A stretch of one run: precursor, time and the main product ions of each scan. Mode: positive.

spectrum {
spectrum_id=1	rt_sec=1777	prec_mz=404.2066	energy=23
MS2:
52.0232(87)
78.0196(97)
168.9012(100)
237.2592(94)
256.3101(84)
271.1413(91)
334.9794(94)
}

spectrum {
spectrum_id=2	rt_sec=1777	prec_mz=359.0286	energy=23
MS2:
82.0505(58)
166.9093(60)
202.0656(100)
254.7780(55)
349.0423(59)
}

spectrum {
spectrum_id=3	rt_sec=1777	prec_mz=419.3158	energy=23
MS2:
51.0679(82)
197.0877(100)
250.0869(91)
271.2709(78)
}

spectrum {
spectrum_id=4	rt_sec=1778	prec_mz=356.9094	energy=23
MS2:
53.2621(81)
54.1375(85)
69.1689(78)
93.3170(87)
98.2910(78)
99.2360(100)
100.4659(97)
179.5749(88)
236.8944(99)
303.6780(89)
}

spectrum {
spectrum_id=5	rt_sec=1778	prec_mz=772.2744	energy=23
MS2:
80.9481(93)
89.0011(59)
116.0789(55)
143.8844(51)
202.0889(100)
248.9797(50)
}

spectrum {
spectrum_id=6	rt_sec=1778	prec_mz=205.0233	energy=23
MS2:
47.9010(10)
88.9782(12)
205.0231(100)
}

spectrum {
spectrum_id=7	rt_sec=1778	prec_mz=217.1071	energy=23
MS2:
114.0414(15)
155.0703(19)
217.1066(100)
}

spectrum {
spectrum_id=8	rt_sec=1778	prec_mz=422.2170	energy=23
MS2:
70.9280(85)
72.9827(81)
88.0803(80)
99.9727(83)
104.8554(100)
134.8494(79)
182.1080(92)
211.0103(81)
281.9957(86)
289.7483(86)
}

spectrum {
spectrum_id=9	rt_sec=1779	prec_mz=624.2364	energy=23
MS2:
80.8742(70)
89.0297(63)
101.9419(70)
145.8873(64)
156.8451(77)
216.2486(71)
221.1927(64)
295.1040(96)
421.0802(61)
434.0569(100)
}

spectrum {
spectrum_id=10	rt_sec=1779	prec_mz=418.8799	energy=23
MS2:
51.0695(92)
101.0746(100)
103.0224(83)
108.8722(83)
}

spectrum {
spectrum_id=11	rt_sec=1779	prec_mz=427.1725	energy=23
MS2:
54.5581(18)
59.3727(25)
69.2423(21)
255.8225(23)
255.8399(18)
334.5543(21)
427.1731(100)
}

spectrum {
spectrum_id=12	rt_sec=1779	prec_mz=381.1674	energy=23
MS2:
61.9090(7)
89.9546(6)
114.9141(7)
125.0840(6)
196.2398(6)
319.3816(7)
381.1667(100)
}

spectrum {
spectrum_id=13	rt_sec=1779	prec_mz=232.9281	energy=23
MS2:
88.9781(100)
199.1433(74)
232.9287(92)
}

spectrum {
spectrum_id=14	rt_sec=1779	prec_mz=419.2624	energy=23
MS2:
58.0294(80)
68.0646(91)
86.0624(82)
106.1151(80)
107.0301(89)
211.8294(100)
370.2338(92)
411.0997(88)
}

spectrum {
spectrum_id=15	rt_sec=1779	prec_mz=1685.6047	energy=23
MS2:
202.0890(100)
209.9393(56)
304.9319(69)
311.1117(57)
333.4731(59)
677.4583(61)
729.5278(59)
800.0599(58)
}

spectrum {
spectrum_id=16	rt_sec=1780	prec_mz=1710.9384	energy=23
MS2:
250.3316(79)
295.6949(80)
342.9401(93)
365.5090(89)
421.7071(100)
434.4897(89)
593.5208(100)
1182.2061(84)
1357.4125(91)
1566.0463(96)
}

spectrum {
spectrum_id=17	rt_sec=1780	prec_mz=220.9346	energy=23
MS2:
90.9766(100)
92.0787(21)
102.0883(28)
194.9798(20)
}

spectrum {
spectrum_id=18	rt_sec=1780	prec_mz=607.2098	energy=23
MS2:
87.1188(85)
91.8586(83)
140.1228(82)
145.0205(83)
230.9232(86)
286.8241(91)
506.2982(91)
580.6246(100)
}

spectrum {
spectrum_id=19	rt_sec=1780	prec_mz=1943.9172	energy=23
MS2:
201.4648(95)
217.8380(97)
298.7586(92)
416.7253(90)
445.9387(95)
478.0173(79)
602.5494(96)
1027.0052(100)
}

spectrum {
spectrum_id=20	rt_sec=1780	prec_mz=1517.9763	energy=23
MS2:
155.2087(59)
178.8887(62)
186.4268(60)
202.0888(100)
302.2236(64)
}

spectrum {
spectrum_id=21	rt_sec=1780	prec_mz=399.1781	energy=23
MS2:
56.9670(2)
102.1380(3)
145.9500(3)
213.1888(3)
399.1774(100)
}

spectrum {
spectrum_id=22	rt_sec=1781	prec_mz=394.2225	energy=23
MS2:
202.0658(99)
202.0890(100)
318.9430(50)
}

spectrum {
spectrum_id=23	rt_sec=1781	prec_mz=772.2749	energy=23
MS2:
89.5194(92)
94.3934(81)
155.3613(100)
199.6526(90)
231.6538(78)
398.4100(79)
483.6314(84)
587.5851(86)
}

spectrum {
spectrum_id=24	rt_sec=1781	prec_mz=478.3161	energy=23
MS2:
193.2043(93)
323.7611(92)
337.0619(100)
458.2253(100)
469.7632(90)
}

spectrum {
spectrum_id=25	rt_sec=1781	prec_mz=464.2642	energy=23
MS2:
162.8235(97)
247.0833(100)
248.2339(96)
437.1825(94)
}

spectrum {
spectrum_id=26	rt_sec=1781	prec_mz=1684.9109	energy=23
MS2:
202.0888(100)
214.0140(52)
227.8799(46)
341.8326(60)
874.4443(54)
1109.9083(57)
1291.8867(53)
}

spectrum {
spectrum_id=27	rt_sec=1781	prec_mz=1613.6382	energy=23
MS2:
152.3914(78)
190.4224(93)
260.6380(88)
474.2301(100)
1123.1599(97)
}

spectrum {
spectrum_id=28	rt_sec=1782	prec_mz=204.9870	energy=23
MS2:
68.8932(13)
76.0140(12)
88.9783(12)
204.9868(100)
}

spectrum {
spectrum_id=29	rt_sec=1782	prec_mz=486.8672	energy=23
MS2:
51.7721(85)
69.6647(90)
85.8241(89)
166.3018(89)
181.6711(98)
190.6180(91)
216.1667(93)
236.3396(96)
270.0678(100)
360.3372(94)
}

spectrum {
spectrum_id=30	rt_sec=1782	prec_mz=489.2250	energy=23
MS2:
78.8922(7)
87.0905(6)
100.1059(6)
131.1538(7)
146.9173(7)
156.0893(6)
236.2710(6)
349.1342(6)
489.2249(100)
}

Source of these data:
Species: Homo sapiens
Mass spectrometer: Thermo Orbitrap Exploris 240
Sample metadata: material: cultured fibroblast cells; treatment: HCMV infection (TB40/E-GFP); strain: HFF-hTERT fibroblasts; time: 72 hours post infection; chromatography: Reversed phase; Phenomenex Kinetex C18 (100 x 2.1mm,2.6um); sample source: Primary human fibroblast cells (HFF)
Data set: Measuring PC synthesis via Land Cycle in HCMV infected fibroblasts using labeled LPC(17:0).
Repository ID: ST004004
